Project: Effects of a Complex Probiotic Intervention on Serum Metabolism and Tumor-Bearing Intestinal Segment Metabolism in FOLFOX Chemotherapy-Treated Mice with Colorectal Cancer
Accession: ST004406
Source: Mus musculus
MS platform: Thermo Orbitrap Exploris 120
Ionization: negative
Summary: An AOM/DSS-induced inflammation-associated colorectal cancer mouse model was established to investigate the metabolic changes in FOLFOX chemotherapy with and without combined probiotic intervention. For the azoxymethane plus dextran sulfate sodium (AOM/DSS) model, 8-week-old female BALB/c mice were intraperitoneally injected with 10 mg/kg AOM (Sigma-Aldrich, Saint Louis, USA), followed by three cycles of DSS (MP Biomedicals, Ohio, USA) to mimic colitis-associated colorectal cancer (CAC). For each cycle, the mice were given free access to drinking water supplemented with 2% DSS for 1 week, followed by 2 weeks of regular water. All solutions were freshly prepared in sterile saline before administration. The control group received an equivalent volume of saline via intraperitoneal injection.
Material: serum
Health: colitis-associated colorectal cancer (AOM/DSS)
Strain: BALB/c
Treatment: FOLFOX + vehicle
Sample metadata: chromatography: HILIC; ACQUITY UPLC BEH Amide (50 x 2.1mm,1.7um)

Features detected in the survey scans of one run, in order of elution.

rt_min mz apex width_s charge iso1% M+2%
3.75 279.024 5.3e4 3 - - -
3.75 283.255 5.3e4 14 - - -
3.75 109.040 5.3e4 3 - - -
3.75 221.154 5.3e4 5 - - -
3.75 504.082 5.2e4 3 - - -
3.75 200.032 5.0e4 3 - - -
3.75 294.178 5.0e4 8 - - -
3.75 269.211 5.0e4 9 - - -
3.75 356.993 4.9e4 3 - - -
3.75 586.085 4.9e4 3 - - -
3.75 71.014 4.8e4 3 - - -
3.75 570.214 4.6e4 3 - - -
3.75 253.055 4.5e4 6 - - -
3.75 413.104 4.4e4 4 - - -
3.75 420.101 4.3e4 3 - - -
3.75 90.027 4.0e4 4 - - -
3.75 337.088 4.0e4 3 - - -
3.75 98.024 4.0e4 4 - - -
3.75 125.024 3.8e4 4 - - -
3.75 142.051 3.7e4 6 - - -
3.75 90.009 3.7e4 4 - - -
3.75 164.038 3.7e4 3 - - -
3.75 322.112 3.6e4 3 - - -
3.75 291.130 3.3e4 3 - - -
3.75 241.043 3.3e4 4 - - -
3.75 75.008 3.3e4 3 - - -
3.75 174.992 3.3e4 23 - - -
3.75 159.029 3.1e4 4 - - -
3.75 105.019 3.1e4 4 - - -
3.75 122.024 3.0e4 3 - - -
3.75 85.029 3.0e4 4 - - -
3.75 88.988 3.0e4 3 - - -
3.75 87.045 2.9e4 4 - - -
3.75 124.007 2.9e4 4 - - -
3.75 234.998 2.9e4 3 - - -
3.75 112.040 2.8e4 5 - - -
3.75 157.123 2.8e4 5 - - -
3.75 257.938 2.7e4 4 - - -
3.75 231.087 2.7e4 6 - - -
3.75 403.049 2.4e4 3 - - -
3.75 297.279 2.4e4 9 - - -
3.75 114.019 2.4e4 4 - - -
3.75 303.080 2.4e4 3 - - -
3.76 193.035 9.5e5 3 1 6 -
3.76 302.100 5.2e5 3 1 9 -
3.76 103.003 5.0e5 10 - - -
3.76 210.053 4.4e5 3 - - -
3.76 131.034 2.9e5 3 - - -
3.76 299.096 2.0e5 3 - - -
3.76 285.069 1.1e5 3 - - -
3.76 119.023 1.0e5 3 - - -
3.76 168.077 7.8e4 4 - - -
3.76 202.071 7.7e4 6 - - -
3.76 319.026 7.7e4 8 - - -
3.76 224.068 5.1e4 3 - - -
3.76 102.056 4.4e4 5 - - -
3.76 261.133 4.1e4 3 - - -
3.76 139.001 3.7e4 3 - - -
3.76 113.035 3.5e4 3 - - -
3.76 186.038 3.3e4 16 - - -
3.76 668.088 3.0e4 3 - - -
3.76 734.220 2.9e4 3 - - -
3.76 336.128 2.8e4 3 - - -
3.76 303.050 2.6e4 7 - - -
3.76 231.059 2.4e4 6 - - -
3.77 189.012 3.1e5 9 - - -
3.77 201.996 2.2e5 4 - - -
3.77 188.056 2.1e5 3 - - -
3.77 216.023 1.7e5 10 - - -
3.77 278.012 9.1e4 3 - - -
3.77 231.036 4.1e4 7 - - -
3.77 246.013 3.8e4 8 - - -
3.77 221.004 3.1e4 3 - - -
3.77 258.070 3.0e4 4 - - -
3.77 239.039 2.7e4 10 - - -
3.79 121.032 5.8e5 4 - - -
3.79 254.015 1.5e5 31 - - -
3.79 220.007 3.1e4 15 - - -
3.79 311.074 3.0e4 5 - - -
3.79 307.052 2.7e4 3 - - -
3.80 147.963 3.7e4 18 - - -
3.80 661.040 3.2e4 6 - - -
3.81 214.048 6.1e5 3 - - -
3.81 143.035 1.3e5 4 - - -
3.81 299.025 4.4e4 3 - - -
3.81 382.099 3.0e4 3 - - -
3.81 146.973 2.5e4 4 - - -
3.82 161.045 2.0e6 4 1 6 -
3.82 174.040 7.8e5 3 1 6 -
3.82 246.022 6.5e4 3 - - -
3.82 99.045 4.1e4 4 - - -
3.82 330.031 3.4e4 26 - - -
3.82 253.048 3.1e4 3 - - -
3.84 404.103 6.5e4 5 - - -
3.84 574.992 2.9e4 18 - - -
3.84 257.077 2.4e4 4 - - -
3.85 147.029 1.7e5 5 1 6 -
3.87 152.059 4.6e5 4 - - -
3.87 146.045 3.9e5 5 1 6 -
3.87 237.037 7.7e4 4 - - -
3.87 231.023 5.9e4 4 - - -
3.87 256.044 4.2e4 5 - - -
3.87 173.056 3.7e4 2 - - -
3.87 243.062 3.6e4 3 - - -
3.87 474.209 3.4e4 2 - - -
3.87 338.047 2.7e4 6 - - -
3.87 332.033 2.4e4 6 - - -
3.89 416.178 1.7e5 2 - - -
3.89 250.030 3.5e4 6 - - -
3.89 168.027 2.7e4 4 - - -
3.90 288.119 2.6e4 5 - - -
3.92 245.077 3.1e4 3 - - -
3.92 341.146 3.0e4 4 - - -
3.94 300.085 1.9e5 3 - - -
3.94 226.048 1.6e5 2 - - -
3.94 503.210 6.1e4 3 - - -
3.94 162.939 3.7e4 18 - - -
3.94 167.931 3.5e4 18 - - -
3.94 377.052 2.9e4 9 - - -
3.97 217.082 2.7e4 7 - - -
3.97 590.966 2.6e4 18 - - -
4.00 239.114 2.0e5 4 1 12 -
4.00 133.014 1.7e5 3 - - -
4.00 324.092 5.8e4 4 - - -
4.00 321.117 2.5e4 3 - - -
4.01 386.032 3.3e4 3 - - -
4.01 426.960 3.3e4 18 - - -
4.03 344.957 3.3e4 18 - - -
4.03 469.029 2.6e4 18 - - -
4.05 232.978 3.1e4 19 - - -
4.07 235.953 2.4e5 16 - - -
4.07 225.099 1.2e5 4 - - -
4.07 278.000 1.1e5 20 - - -
4.07 227.103 3.1e4 4 - - -
4.07 508.963 2.9e4 18 - - -
4.07 88.988 2.7e4 6 - - -
4.07 247.989 2.6e4 14 - - -
4.07 442.991 2.4e4 18 - - -
4.08 236.952 3.4e4 16 - - -
4.08 314.929 3.0e4 12 - - -
4.10 133.014 1.0e6 7 - - -
4.10 270.938 8.0e5 4 - - -
4.10 366.926 5.3e5 5 - - -
4.10 194.905 5.0e5 3 - - -
4.10 191.019 2.3e5 5 - - -
4.10 203.067 3.0e4 6 - - -
4.11 157.123 3.7e4 7 - - -
4.11 220.178 3.3e4 16 - - -
4.11 390.293 3.3e4 13 - - -
4.12 195.926 2.1e6 4 - - -
4.12 89.024 2.0e6 5 1 4 -
4.12 196.931 1.9e6 4 - - -
4.12 176.916 1.8e6 3 - - -
4.12 236.883 1.8e6 2 - - -
4.12 254.893 1.3e6 2 - - -
4.12 97.959 1.0e6 3 - - -
4.12 79.957 5.1e5 2 - - -
4.12 314.875 4.5e5 3 - - -
4.12 292.894 4.0e5 4 - - -
4.12 303.232 3.9e5 68 1 30 -
4.12 232.882 3.5e5 4 - - -
4.12 198.918 3.2e5 2 - - -
4.12 314.859 3.2e5 5 1 9 13
4.12 176.933 2.9e5 5 - - -
4.12 73.029 2.8e5 5 - - -
4.12 118.941 2.6e5 5 - - -
4.12 276.875 2.4e5 2 - - -
4.12 218.904 2.4e5 4 - - -
4.12 175.936 2.2e5 5 - - -
4.12 238.879 2.0e5 2 - - -
4.12 338.852 1.9e5 4 - - -
4.12 330.839 1.7e5 3 - - -
4.12 198.927 1.7e5 3 - - -
4.12 396.823 1.7e5 2 - - -
4.12 88.040 1.6e5 5 - - -
4.12 112.051 1.6e5 7 - - -
4.12 178.912 1.4e5 2 - - -
4.12 197.921 1.1e5 2 - - -
4.12 297.243 1.1e5 68 1 32 -
4.12 156.926 1.0e5 4 - - -
4.12 178.962 9.9e4 4 - - -
4.12 113.024 9.8e4 7 - - -
4.12 294.886 9.6e4 3 - - -
4.12 255.892 9.4e4 2 - - -
4.12 330.850 7.5e4 3 - - -
4.12 90.009 6.9e4 5 - - -
4.12 143.034 6.5e4 15 - - -
4.12 257.239 6.1e4 12 - - -
4.12 328.235 5.8e4 12 - - -
4.12 267.232 5.6e4 15 - - -
4.12 111.020 5.5e4 8 - - -
4.12 75.008 5.4e4 5 - - -
4.12 234.903 4.6e4 5 - - -
4.12 285.270 4.3e4 8 - - -
4.12 199.170 4.3e4 8 - - -
4.12 125.899 4.2e4 8 - - -
4.12 234.879 4.0e4 5 - - -
4.12 149.046 3.4e4 9 - - -
4.12 299.258 3.2e4 6 - - -
4.12 149.944 3.2e4 10 - - -
